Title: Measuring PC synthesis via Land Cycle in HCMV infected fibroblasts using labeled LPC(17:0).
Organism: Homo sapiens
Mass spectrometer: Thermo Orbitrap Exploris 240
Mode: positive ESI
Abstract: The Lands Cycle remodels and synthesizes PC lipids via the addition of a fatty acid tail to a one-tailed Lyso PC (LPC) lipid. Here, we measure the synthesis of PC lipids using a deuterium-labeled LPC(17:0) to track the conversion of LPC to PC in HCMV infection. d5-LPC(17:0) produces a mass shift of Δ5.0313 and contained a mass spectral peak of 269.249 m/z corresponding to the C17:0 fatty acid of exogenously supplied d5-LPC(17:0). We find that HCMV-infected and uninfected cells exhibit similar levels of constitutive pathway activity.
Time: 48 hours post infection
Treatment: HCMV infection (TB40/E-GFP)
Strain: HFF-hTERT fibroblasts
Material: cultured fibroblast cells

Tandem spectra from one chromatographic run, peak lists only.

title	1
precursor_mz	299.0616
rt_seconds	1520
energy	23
# m/z (Th), rel_int
141.963, 538
172.142, 539
225.127, 1000
264.743, 593
$$$$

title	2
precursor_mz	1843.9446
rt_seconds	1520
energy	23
# m/z (Th), rel_int
208.483, 766
234.238, 698
264.179, 729
276.080, 680
289.325, 651
379.738, 709
382.068, 670
666.396, 731
670.932, 711
703.726, 742
978.586, 700
1220.674, 708
1376.526, 738
1450.838, 1000
1535.519, 915
1537.157, 843
1832.847, 719
$$$$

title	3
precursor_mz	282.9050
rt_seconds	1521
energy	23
# m/z (Th), rel_int
57.017, 926
66.902, 1000
68.938, 901
241.228, 989
$$$$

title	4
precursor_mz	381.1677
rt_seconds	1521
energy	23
# m/z (Th), rel_int
50.021, 71
52.051, 63
139.027, 68
250.978, 78
325.988, 77
381.168, 1000
$$$$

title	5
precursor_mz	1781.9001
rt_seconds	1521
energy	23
# m/z (Th), rel_int
151.691, 1000
160.973, 753
198.761, 812
334.671, 717
339.775, 789
415.552, 770
477.409, 737
681.413, 793
1183.123, 835
1728.766, 914
1759.296, 960
$$$$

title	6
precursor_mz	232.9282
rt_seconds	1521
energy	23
# m/z (Th), rel_int
51.913, 773
77.982, 811
89.095, 1000
119.042, 781
126.122, 783
128.879, 917
$$$$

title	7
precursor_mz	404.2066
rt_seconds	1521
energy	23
# m/z (Th), rel_int
50.873, 873
51.648, 787
54.317, 699
60.314, 725
75.190, 708
82.589, 737
120.241, 920
164.533, 1000
318.980, 795
$$$$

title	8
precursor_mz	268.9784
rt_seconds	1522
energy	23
# m/z (Th), rel_int
57.682, 850
86.743, 842
90.893, 954
91.858, 905
92.409, 966
108.725, 915
120.668, 1000
126.220, 977
143.915, 907
145.398, 944
145.699, 998
175.709, 992
$$$$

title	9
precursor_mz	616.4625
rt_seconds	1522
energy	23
# m/z (Th), rel_int
338.205, 872
402.452, 1000
486.227, 871
562.936, 970
$$$$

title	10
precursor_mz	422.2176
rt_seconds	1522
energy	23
# m/z (Th), rel_int
94.895, 934
115.901, 967
151.827, 934
197.850, 1000
$$$$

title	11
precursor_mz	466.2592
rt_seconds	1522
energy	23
# m/z (Th), rel_int
69.536, 792
82.423, 782
89.299, 760
94.769, 791
104.224, 792
110.155, 1000
114.490, 733
119.313, 710
133.559, 748
176.340, 765
180.576, 829
186.848, 720
400.259, 710
404.528, 713
$$$$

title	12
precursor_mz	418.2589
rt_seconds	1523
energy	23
# m/z (Th), rel_int
58.039, 971
86.105, 992
203.840, 973
305.814, 1000
$$$$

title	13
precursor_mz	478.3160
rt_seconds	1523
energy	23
# m/z (Th), rel_int
51.494, 823
61.718, 765
66.123, 776
70.709, 785
83.546, 900
92.735, 806
103.621, 853
116.760, 990
125.208, 742
135.145, 1000
148.808, 858
150.332, 791
152.237, 934
174.666, 833
185.313, 846
198.598, 785
$$$$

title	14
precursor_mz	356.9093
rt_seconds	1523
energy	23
# m/z (Th), rel_int
73.047, 1000
91.057, 740
287.006, 838
293.692, 445
296.355, 492
307.264, 390
$$$$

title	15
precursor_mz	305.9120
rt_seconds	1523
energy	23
# m/z (Th), rel_int
75.070, 1000
134.087, 926
262.753, 824
283.127, 842
$$$$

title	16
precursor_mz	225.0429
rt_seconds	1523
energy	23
# m/z (Th), rel_int
69.884, 329
159.977, 303
221.880, 333
225.043, 1000
$$$$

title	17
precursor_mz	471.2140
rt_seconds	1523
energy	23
# m/z (Th), rel_int
55.999, 193
67.906, 192
112.852, 205
229.950, 204
355.784, 199
465.504, 245
471.214, 1000
$$$$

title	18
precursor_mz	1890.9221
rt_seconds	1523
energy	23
# m/z (Th), rel_int
207.309, 670
413.015, 756
520.667, 718
597.317, 770
1043.876, 780
1327.359, 749
1342.266, 801
1844.925, 1000
$$$$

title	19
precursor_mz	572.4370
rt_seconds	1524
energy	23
# m/z (Th), rel_int
76.012, 945
92.008, 980
122.015, 834
209.974, 995
386.919, 1000
453.098, 906
$$$$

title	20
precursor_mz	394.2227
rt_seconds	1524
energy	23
# m/z (Th), rel_int
83.003, 735
88.978, 1000
116.111, 818
173.001, 898
200.967, 882
293.175, 761
349.127, 825
$$$$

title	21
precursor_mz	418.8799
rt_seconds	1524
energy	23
# m/z (Th), rel_int
66.680, 814
95.322, 915
111.455, 908
112.327, 798
181.838, 804
224.504, 729
249.710, 1000
287.444, 746
$$$$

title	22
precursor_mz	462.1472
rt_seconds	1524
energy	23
# m/z (Th), rel_int
76.042, 920
165.997, 944
219.032, 856
219.816, 905
239.983, 1000
$$$$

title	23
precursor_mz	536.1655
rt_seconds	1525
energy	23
# m/z (Th), rel_int
66.898, 233
75.076, 230
103.056, 214
144.131, 222
177.210, 203
281.052, 263
290.997, 248
299.061, 1000
312.315, 230
330.820, 208
370.419, 226
415.037, 416
503.109, 455
$$$$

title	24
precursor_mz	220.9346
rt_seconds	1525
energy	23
# m/z (Th), rel_int
90.977, 1000
142.854, 208
174.158, 214
$$$$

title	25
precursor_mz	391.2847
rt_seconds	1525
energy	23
# m/z (Th), rel_int
63.719, 681
81.358, 729
88.416, 772
103.716, 1000
144.601, 653
273.712, 739
384.354, 699
$$$$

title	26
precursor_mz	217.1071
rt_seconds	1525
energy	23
# m/z (Th), rel_int
155.071, 249
217.106, 1000
$$$$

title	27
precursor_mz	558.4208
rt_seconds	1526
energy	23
# m/z (Th), rel_int
59.990, 906
190.059, 885
383.220, 1000
530.958, 928
$$$$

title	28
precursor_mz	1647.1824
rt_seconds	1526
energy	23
# m/z (Th), rel_int
164.601, 1000
183.671, 993
201.367, 705
221.170, 798
233.424, 825
272.540, 702
374.459, 747
431.114, 804
512.691, 820
566.651, 956
664.874, 875
714.756, 799
1040.260, 900
1061.677, 939
1217.797, 880
1417.915, 960
$$$$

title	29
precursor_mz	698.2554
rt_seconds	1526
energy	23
# m/z (Th), rel_int
221.084, 654
239.095, 814
262.248, 428
280.729, 423
295.103, 513
329.864, 432
369.122, 1000
458.949, 388
617.048, 443
630.875, 432
665.437, 374
$$$$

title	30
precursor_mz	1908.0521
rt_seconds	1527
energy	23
# m/z (Th), rel_int
155.268, 752
288.456, 878
310.688, 738
463.032, 886
545.375, 1000
613.046, 959
$$$$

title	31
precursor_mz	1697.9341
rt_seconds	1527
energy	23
# m/z (Th), rel_int
202.089, 1000
203.071, 666
208.725, 554
254.561, 610
311.511, 588
515.962, 590
698.033, 618
1004.628, 609
1506.378, 570
$$$$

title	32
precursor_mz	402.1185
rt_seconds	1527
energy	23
# m/z (Th), rel_int
111.958, 930
119.093, 919
121.046, 1000
165.934, 838
205.763, 998
276.072, 931
399.660, 906
$$$$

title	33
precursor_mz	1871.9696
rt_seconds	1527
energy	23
# m/z (Th), rel_int
152.968, 787
157.728, 815
185.002, 960
211.106, 1000
537.281, 816
1000.110, 861
$$$$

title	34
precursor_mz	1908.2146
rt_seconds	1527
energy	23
# m/z (Th), rel_int
154.962, 578
157.011, 614
163.248, 645
218.723, 536
228.340, 678
252.102, 676
262.216, 723
386.089, 627
395.570, 607
817.409, 647
845.979, 680
1772.445, 1000
1896.559, 802
$$$$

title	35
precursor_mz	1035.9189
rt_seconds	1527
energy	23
# m/z (Th), rel_int
112.256, 848
141.711, 920
150.654, 833
151.556, 834
327.781, 1000
335.384, 948
417.375, 893
$$$$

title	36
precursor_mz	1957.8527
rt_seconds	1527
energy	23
# m/z (Th), rel_int
177.356, 853
180.436, 839
181.407, 814
181.811, 867
216.405, 854
289.299, 831
502.424, 942
546.051, 1000
840.479, 960
937.547, 942
1139.823, 915
$$$$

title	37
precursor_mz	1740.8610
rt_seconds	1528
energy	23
# m/z (Th), rel_int
326.060, 813
454.056, 872
481.238, 909
979.451, 787
1165.711, 892
1259.431, 916
1360.747, 1000
$$$$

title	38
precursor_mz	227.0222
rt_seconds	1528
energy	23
# m/z (Th), rel_int
66.066, 1000
86.975, 952
$$$$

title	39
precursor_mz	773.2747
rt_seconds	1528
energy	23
# m/z (Th), rel_int
186.943, 857
339.791, 852
392.670, 886
464.556, 879
503.658, 875
646.417, 1000
$$$$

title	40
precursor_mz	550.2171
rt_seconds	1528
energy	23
# m/z (Th), rel_int
116.139, 846
158.141, 892
176.825, 904
300.831, 1000
396.848, 802
$$$$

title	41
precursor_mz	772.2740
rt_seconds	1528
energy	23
# m/z (Th), rel_int
80.948, 938
105.129, 864
178.158, 790
288.747, 914
352.089, 1000
481.675, 933
541.528, 963
$$$$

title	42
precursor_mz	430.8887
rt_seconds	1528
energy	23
# m/z (Th), rel_int
279.068, 393
334.370, 361
354.984, 363
359.026, 393
361.026, 1000
401.285, 395
$$$$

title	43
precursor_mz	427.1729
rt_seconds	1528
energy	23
# m/z (Th), rel_int
56.057, 162
287.748, 164
287.910, 153
302.369, 178
372.367, 190
427.172, 1000
$$$$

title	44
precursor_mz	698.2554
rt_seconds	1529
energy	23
# m/z (Th), rel_int
108.998, 978
187.046, 888
602.702, 952
636.136, 1000
$$$$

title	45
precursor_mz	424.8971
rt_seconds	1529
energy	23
# m/z (Th), rel_int
53.895, 490
202.066, 1000
227.250, 545
400.943, 453
$$$$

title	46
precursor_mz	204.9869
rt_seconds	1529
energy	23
# m/z (Th), rel_int
102.018, 93
204.987, 1000
$$$$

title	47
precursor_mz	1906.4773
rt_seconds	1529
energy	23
# m/z (Th), rel_int
180.279, 588
197.154, 584
202.066, 1000
237.181, 667
254.843, 542
423.662, 699
497.876, 774
610.492, 713
731.944, 619
738.337, 610
839.648, 656
918.969, 637
1002.280, 611
1653.911, 668
$$$$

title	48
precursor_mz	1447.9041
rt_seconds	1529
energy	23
# m/z (Th), rel_int
251.906, 1000
389.830, 892
530.513, 854
1048.573, 911
$$$$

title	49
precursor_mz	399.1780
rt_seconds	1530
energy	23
# m/z (Th), rel_int
74.025, 27
81.972, 37
148.918, 28
199.912, 23
202.761, 28
399.178, 1000
$$$$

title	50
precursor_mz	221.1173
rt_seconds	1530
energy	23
# m/z (Th), rel_int
83.901, 53
90.977, 234
179.971, 52
221.117, 1000
$$$$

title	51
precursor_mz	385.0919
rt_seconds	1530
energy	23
# m/z (Th), rel_int
78.014, 83
88.988, 81
106.922, 87
120.043, 97
152.152, 86
286.306, 95
385.091, 1000
$$$$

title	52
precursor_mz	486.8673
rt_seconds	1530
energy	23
# m/z (Th), rel_int
67.896, 762
76.885, 771
145.056, 709
238.235, 760
357.773, 1000
421.137, 736
$$$$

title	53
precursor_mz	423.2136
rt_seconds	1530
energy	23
# m/z (Th), rel_int
57.077, 138
60.046, 134
111.941, 104
179.094, 104
380.369, 118
423.213, 1000
$$$$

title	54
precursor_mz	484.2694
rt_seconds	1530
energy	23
# m/z (Th), rel_int
131.928, 539
134.869, 607
174.816, 578
239.728, 460
244.815, 448
253.212, 438
472.340, 508
484.276, 1000
$$$$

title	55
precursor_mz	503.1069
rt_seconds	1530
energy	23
# m/z (Th), rel_int
107.025, 243
129.168, 228
149.045, 320
281.051, 312
299.062, 1000
415.036, 485
$$$$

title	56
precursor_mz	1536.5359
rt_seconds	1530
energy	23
# m/z (Th), rel_int
159.289, 793
170.430, 821
177.842, 846
183.673, 913
214.012, 958
253.065, 775
452.703, 980
464.770, 988
547.333, 922
875.146, 857
887.473, 882
945.491, 896
1323.159, 1000
$$$$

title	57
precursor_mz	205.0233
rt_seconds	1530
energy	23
# m/z (Th), rel_int
88.978, 235
152.011, 137
176.940, 121
205.023, 1000
$$$$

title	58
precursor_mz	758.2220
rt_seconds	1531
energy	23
# m/z (Th), rel_int
110.999, 49
149.045, 70
167.056, 123
221.085, 163
225.043, 105
239.095, 221
281.051, 314
295.104, 68
299.062, 1000
300.063, 45
341.019, 90
355.070, 432
359.029, 448
415.037, 507
429.088, 603
503.107, 549
652.725, 54
758.219, 65
$$$$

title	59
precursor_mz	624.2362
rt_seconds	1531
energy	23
# m/z (Th), rel_int
76.949, 592
99.072, 599
295.103, 1000
339.723, 685
349.749, 748
458.898, 749
548.234, 731
$$$$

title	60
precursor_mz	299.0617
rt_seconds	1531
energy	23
# m/z (Th), rel_int
192.911, 741
225.128, 700
242.272, 633
299.062, 1000
$$$$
